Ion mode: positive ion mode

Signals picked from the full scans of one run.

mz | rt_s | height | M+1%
515.208 | 313 | 4.6e1 | -
141.966 | 313 | 3.9e1 | -
357.113 | 313 | 2.8e1 | -
538.195 | 313 | 2.7e1 | -
341.124 | 313 | 2.6e1 | -
207.059 | 313 | 1.6e1 | -
177.053 | 313 | 1.5e1 | -
137.065 | 313 | 1.0e1 | -
580.096 | 314 | 3.4e1 | -
169.980 | 314 | 1.6e1 | -
659.249 | 314 | 3.4e1 | -
801.192 | 314 | 1.8e1 | -
102.021 | 315 | 1.7e1 | -
114.973 | 316 | 1.1e1 | -
100.512 | 316 | 9.8e0 | -
546.015 | 317 | 1.5e1 | -
1039.090 | 318 | 6.0e1 | 49
433.114 | 318 | 1.6e1 | -
330.058 | 318 | 1.1e1 | -
592.013 | 318 | 4.7e1 | -
867.181 | 318 | 1.3e1 | -
588.048 | 319 | 5.5e1 | -
528.125 | 319 | 2.5e1 | -
770.184 | 319 | 2.0e1 | -
112.022 | 319 | 1.9e1 | -
171.993 | 320 | 1.0e1 | -
141.961 | 321 | 3.8e1 | -
133.103 | 321 | 3.1e1 | -
307.090 | 321 | 1.5e1 | -
100.515 | 322 | 1.2e1 | -
113.967 | 323 | 5.2e1 | -
128.955 | 323 | 4.9e1 | -
111.988 | 323 | 2.1e1 | -
771.144 | 323 | 1.8e1 | -
507.159 | 324 | 1.6e1 | -
486.230 | 324 | 3.9e1 | -
163.135 | 324 | 1.1e1 | -
520.193 | 326 | 1.4e1 | 36
100.510 | 326 | 1.2e1 | -
112.960 | 326 | 1.0e1 | -
